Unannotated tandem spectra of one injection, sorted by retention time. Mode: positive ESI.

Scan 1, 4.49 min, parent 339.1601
peak_mz	INTENSITY
337.102	9999
294.209	735
128.062	682
206.032	682
195.136	656
137.033	630
177.091	630
281.146	630
306.081	630
161.007	604
209.151	604
239.969	604
297.129	577
219.133	551
223.127	551
259.082	551
263.098	551
288.197	551
174.067	525
181.082	525
245.068	525
307.185	525
319.229	525
167.103	499
207.129	499
237.150	499
277.177	499
336.747	499

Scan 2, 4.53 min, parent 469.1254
peak_mz	INTENSITY
467.261	9999
466.249	4930
261.110	3803
436.272	3803
149.024	3661
213.118	3661
361.129	3661
307.150	3521
436.243	3521
239.098	3380
241.051	3380
270.181	3380
401.228	3380
433.266	3380
94.068	3240
116.055	3240
161.062	3240
283.127	3240
365.057	3240
413.150	3240
191.099	3098
217.078	3098
285.164	3098
419.283	3098
427.239	3098
451.174	3098
201.085	2958
237.046	2958

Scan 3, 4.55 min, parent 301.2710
peak_mz	INTENSITY
240.229	9999
241.235	2036
178.091	1018
299.183	1018
246.118	839
177.089	808
243.245	778
98.108	748
105.032	748
113.056	748
245.131	748
121.101	718
242.235	718
267.188	718
282.114	718
236.236	688
248.162	659
254.250	629
275.135	629
105.066	599
117.085	599
135.041	599
175.147	599
182.073	599
203.063	599
227.130	599
240.120	599
261.105	599

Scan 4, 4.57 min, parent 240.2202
peak_mz	INTENSITY
163.074	9999
105.032	6397
123.080	3478
164.079	2360
207.058	1925
145.067	1677
209.065	1677
117.087	1553
203.146	1553
109.061	1491
171.094	1491
106.037	1428
117.066	1366
133.068	1366
125.093	1304
135.911	1304
214.080	1304
95.884	1242
135.113	1242
207.138	1242
223.062	1242
116.999	1180
145.101	1180
223.106	1180

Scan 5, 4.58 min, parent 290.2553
peak_mz	INTENSITY
288.288	9999
254.245	2209
272.258	1789
106.085	625
255.250	608
245.112	402
275.198	377
224.239	325
242.244	317
237.223	300
107.082	283
273.263	274
143.075	231
149.060	231
167.108	231
232.089	231
273.194	231
228.231	223
97.062	214
170.162	214
191.179	214
95.085	206
223.041	206
274.179	206
107.050	197
115.055	197
127.076	197
148.045	197

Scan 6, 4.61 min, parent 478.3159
peak_mz	INTENSITY
316.282	9999
317.283	6119
441.254	5227
109.063	4479
106.065	3882
249.137	3882
117.070	3733
145.051	3582
238.223	3582
476.268	3582
135.115	3434
217.200	3434
224.114	3434
310.108	3434
321.210	3434
358.176	3434
364.199	3434
403.217	3434
405.171	3434
131.090	3285
133.100	3285
203.018	3285
257.175	3285
327.141	3285
445.251	3285
123.078	3136
241.146	3136
261.115	3136

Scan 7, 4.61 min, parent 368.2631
peak_mz	INTENSITY
366.135	9999
350.267	5576
149.130	1149
109.080	1014
217.069	946
269.097	912
365.130	912
128.109	878
183.064	878
112.116	845
125.098	845
277.213	845
212.132	810
235.152	777
265.110	777
283.143	777
158.084	743
203.126	743
313.246	743
365.296	743
140.106	709
142.158	709
147.119	709
241.119	709
250.171	709
267.245	709
340.108	709
351.271	709

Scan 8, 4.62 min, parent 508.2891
peak_mz	INTENSITY
273.168	9999
473.273	9833
401.216	9032
111.043	2654
402.218	1932
474.276	1888
201.110	1791
274.172	1672
491.282	1672
101.058	840
291.180	579
492.289	575
129.053	548
475.282	518
137.096	385
403.220	332
265.116	274
102.061	212
275.176	190
292.185	190
121.062	168
473.338	164
202.115	159
255.159	155
171.102	137
183.100	137
112.046	124
129.022	124

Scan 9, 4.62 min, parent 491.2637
peak_mz	INTENSITY
273.168	9999
401.215	7289
473.273	4960
201.111	1937
402.217	1701
474.276	1426
274.172	1178
101.059	1122
111.043	1034
129.053	735
275.179	431
403.220	296
475.284	296
202.113	248
109.100	232
245.141	220
183.100	212
291.179	176
283.155	164
112.046	160
155.102	152
435.329	140
138.106	116
489.285	116
469.562	112
472.346	112
476.281	112
314.137	108

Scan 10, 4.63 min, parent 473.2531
peak_mz	INTENSITY
401.213	9999
111.041	3932
402.221	3592
201.110	2330
261.106	2281
101.057	2185
245.138	2087
239.034	1845
105.068	1747
129.055	1747
454.261	1747
255.159	1650
417.189	1602
435.272	1505
454.338	1505
102.064	1359
227.127	1359
364.681	1359
143.082	1310
281.140	1262
121.066	1214
125.098	1214
155.074	1214
162.066	1214
172.123	1214
173.118	1214
270.100	1214
117.068	1165

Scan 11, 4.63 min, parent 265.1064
peak_mz	INTENSITY
229.085	9999
185.008	9329
257.072	8998
203.025	7832
249.180	6496
177.088	5831
183.078	5165
125.056	5000
252.137	5000
245.078	4332
188.086	4166
109.065	3999
193.119	3999
118.075	3831
205.161	3831
208.135	3831
258.069	3831
123.041	3666
203.123	3666
129.049	3498
159.118	3498
227.160	3498
251.172	3498
145.098	3333
148.069	3333
151.079	3333
221.112	3333
261.054	3333

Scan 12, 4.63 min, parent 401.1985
peak_mz	INTENSITY
163.075	9999
201.112	9211
111.044	5000
399.236	4867
211.126	4605
311.233	3684
302.091	3552
101.056	3290
106.086	3290
183.029	3290
265.118	3290
293.214	3290
105.030	3027
155.101	3027
184.031	3027
278.114	3027
310.105	3027
347.193	3027
366.240	3027
151.103	2894
183.105	2894
185.081	2894
227.124	2894
252.172	2894
277.074	2894
283.160	2894
355.660	2894
385.232	2894

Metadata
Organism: Homo sapiens
MS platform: maXis
Sample: material: skin swab
Title: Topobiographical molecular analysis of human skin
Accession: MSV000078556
